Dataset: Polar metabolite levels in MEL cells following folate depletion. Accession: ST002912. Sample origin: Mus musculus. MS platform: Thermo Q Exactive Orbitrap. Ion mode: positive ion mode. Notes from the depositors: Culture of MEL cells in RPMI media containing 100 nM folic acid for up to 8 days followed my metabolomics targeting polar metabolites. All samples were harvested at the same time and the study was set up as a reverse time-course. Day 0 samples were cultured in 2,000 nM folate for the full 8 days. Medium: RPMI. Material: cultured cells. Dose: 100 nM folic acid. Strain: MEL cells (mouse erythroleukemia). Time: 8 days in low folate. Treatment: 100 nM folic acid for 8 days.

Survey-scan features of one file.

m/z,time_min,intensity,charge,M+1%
521.938,12.45,2.3e5,-,-
507.961,12.45,1.3e5,1,20
214.647,12.45,1.2e5,-,-
522.988,12.45,1.1e5,1,22
546.987,12.45,6.3e4,1,25
527.956,12.47,8.3e4,-,-
324.059,12.47,6.5e4,-,-
285.199,12.49,9.0e4,-,-
543.920,12.49,7.1e4,-,-
372.238,12.51,1.2e5,1,22
404.287,12.63,1.2e5,-,-
369.249,12.65,6.1e5,1,18
276.195,12.65,5.4e5,-,-
115.087,12.65,3.2e5,-,-
202.647,12.65,3.1e5,-,-
185.128,12.65,1.5e5,-,-
744.862,12.65,1.5e5,-,-
744.589,12.65,1.4e5,-,-
744.496,12.65,6.0e4,-,-
70.065,12.65,5.9e4,-,-
157.170,12.69,1.6e5,-,-
744.771,12.69,1.0e5,-,-
424.102,12.72,8.9e4,1,22
407.985,12.74,1.7e5,-,-
179.128,12.76,3.0e5,-,-
158.154,12.76,1.8e5,-,-
412.941,12.76,9.0e4,-,-
148.097,12.76,7.8e4,-,-
233.915,12.76,5.8e4,-,-
390.959,12.78,3.5e5,1,10
172.133,12.80,3.5e5,-,-
129.139,12.84,7.2e4,-,-
161.121,12.84,5.7e4,-,-
189.135,12.88,1.2e5,-,-
142.948,12.88,6.8e4,-,-
234.077,12.92,9.1e4,-,-
330.073,12.92,7.8e4,-,-
162.126,12.92,5.7e4,-,-
340.063,12.96,4.6e5,1,9
328.057,12.96,3.1e5,1,11
243.157,12.96,2.9e5,2,25
988.823,12.96,6.4e4,-,-
526.997,12.98,3.4e5,1,13
988.527,13.00,1.1e5,-,-
988.588,13.00,7.3e4,-,-
548.965,13.00,6.8e4,-,-
177.033,13.00,5.5e4,-,-
988.645,13.04,1.1e5,-,-
715.143,13.04,9.5e4,-,-
372.035,13.06,2.4e5,1,12
603.023,13.06,7.9e4,-,-
262.050,13.06,7.9e4,-,-
564.978,13.06,6.8e4,-,-
525.001,13.09,6.8e5,-,-
545.966,13.09,3.2e5,1,35
405.009,13.09,2.7e5,-,-
152.057,13.11,1.3e5,-,-
562.994,13.11,1.0e5,-,-
545.981,13.12,4.0e5,1,10
561.944,13.14,3.5e5,1,13
563.977,13.14,3.3e5,-,-
598.068,13.14,3.1e5,1,17
526.002,13.14,2.1e5,-,-
586.994,13.14,1.2e5,-,-
583.926,13.14,1.1e5,-,-
257.153,13.14,1.1e5,-,-
127.061,13.14,1.1e5,-,-
246.061,13.14,9.8e4,-,-
547.965,13.14,8.5e4,-,-
364.065,13.14,8.2e4,1,7
567.961,13.14,8.1e4,-,-
203.183,13.14,5.8e4,-,-
422.036,13.14,8.8e4,1,10
444.031,13.16,3.1e5,1,14
247.166,13.16,9.3e4,-,-
170.117,13.24,5.7e4,-,-
477.063,13.26,1.4e5,1,14
247.093,13.26,1.2e5,-,-
857.769,13.26,1.2e5,-,-
710.974,13.26,6.3e4,-,-
659.824,13.29,1.9e5,-,-
499.987,13.29,7.0e4,-,-
715.143,13.36,2.2e5,-,-
713.306,13.36,6.7e4,-,-
659.671,13.39,1.6e5,-,-
952.409,13.41,6.3e4,-,-
715.226,13.44,9.7e4,-,-
714.976,13.46,5.2e5,-,-
779.791,13.46,3.8e5,-,-
857.469,13.46,2.8e5,-,-
659.747,13.46,1.7e5,-,-
857.269,13.46,1.4e5,-,-
779.245,13.46,1.2e5,-,-
857.868,13.46,7.7e4,-,-
952.743,13.46,6.1e4,-,-
709.887,13.46,5.5e4,-,-
714.475,13.49,6.7e5,3,139
779.700,13.49,5.3e5,-,-
779.518,13.49,5.3e5,-,-
779.609,13.49,5.3e5,-,-
779.427,13.49,4.8e5,-,-
779.336,13.49,3.4e5,-,-
167.154,13.49,3.0e5,-,-
715.059,13.49,3.0e5,-,-
714.392,13.49,2.9e5,-,-
779.882,13.49,2.4e5,-,-
857.569,13.49,1.9e5,-,-
857.369,13.49,1.7e5,-,-
779.973,13.49,1.5e5,-,-
857.670,13.49,1.4e5,-,-
780.065,13.49,1.0e5,-,-
171.186,13.49,9.9e4,-,-
709.805,13.49,7.8e4,-,-
780.154,13.49,7.2e4,-,-
272.113,13.49,7.1e4,-,-
136.022,13.49,5.7e4,-,-
153.051,13.49,5.6e4,-,-
793.445,13.51,1.2e5,-,-
952.631,13.51,1.0e5,-,-
715.309,13.51,6.1e4,-,-
255.097,13.51,3.1e5,-,-
257.153,13.54,7.1e4,-,-
857.069,13.54,6.4e4,-,-
659.901,13.56,1.0e5,-,-
835.101,13.56,7.4e4,-,-
186.124,13.56,5.9e4,-,-
933.287,13.59,1.3e5,-,-
835.415,13.59,9.2e4,-,-
952.521,13.59,9.1e4,-,-
933.703,13.59,8.5e4,-,-
793.644,13.61,1.6e5,-,-
835.259,13.61,9.9e4,-,-
714.310,13.61,9.4e4,-,-
991.365,13.61,6.7e4,-,-
933.169,13.61,5.7e4,-,-
835.205,13.63,1.6e5,-,-
793.546,13.63,1.0e5,-,-
216.632,13.63,6.3e4,-,-
933.523,13.66,2.6e5,-,-
835.309,13.66,2.6e5,-,-
933.344,13.66,2.2e5,-,-
212.212,13.66,2.0e5,-,-
793.795,13.66,1.7e5,-,-
755.756,13.66,1.5e5,-,-
755.805,13.66,1.3e5,-,-
991.678,13.68,1.7e5,-,-
779.972,13.68,9.7e4,-,-
233.915,13.68,6.8e4,-,-
235.913,13.68,6.4e4,-,-
835.363,13.71,2.1e5,-,-
755.852,13.71,1.7e5,-,-
991.616,13.71,1.3e5,-,-
793.396,13.71,1.3e5,-,-
835.153,13.71,1.3e5,-,-
952.406,13.71,1.1e5,-,-
199.091,13.71,9.5e4,-,-
129.102,13.71,9.3e4,-,-
219.189,13.71,7.0e4,-,-
177.109,13.71,6.1e4,-,-
539.993,13.71,7.8e4,-,-
141.139,13.73,2.5e5,-,-
881.547,13.73,1.5e5,-,-
140.126,13.73,1.2e5,-,-
191.077,13.73,1.2e5,-,-
103.955,13.73,8.9e4,-,-
358.200,13.73,6.8e4,1,15
137.116,13.73,6.4e4,-,-
933.463,13.76,1.9e5,-,-
933.405,13.76,1.6e5,-,-
881.717,13.76,1.1e5,-,-
169.095,13.76,9.2e4,-,-
154.130,13.76,8.7e4,-,-
191.103,13.76,5.7e4,-,-
218.186,13.78,6.3e5,-,-
933.582,13.78,2.5e5,-,-
154.124,13.78,2.5e5,-,-
128.071,13.78,2.3e5,-,-
84.081,13.78,1.8e5,-,-
793.495,13.78,1.5e5,-,-
793.445,13.78,1.4e5,-,-
90.095,13.78,1.2e5,-,-
881.662,13.78,9.8e4,-,-
135.088,13.78,7.5e4,-,-
991.805,13.81,1.3e5,-,-
881.603,13.81,1.1e5,-,-
715.226,13.81,6.4e4,-,-
835.047,13.83,8.2e4,-,-
257.153,13.83,7.0e4,-,-
933.226,13.86,8.5e4,-,-
145.985,13.86,6.4e4,-,-
835.418,13.88,9.0e4,-,-
112.050,13.88,5.5e4,-,-
290.123,13.91,1.8e5,-,-
149.013,13.91,8.3e4,-,-
536.008,13.91,6.8e4,-,-
991.616,13.93,8.8e4,-,-
100.112,13.93,5.5e4,-,-
198.001,13.96,6.2e4,-,-
186.196,14.01,1.7e5,-,-
991.742,14.01,1.5e5,-,-
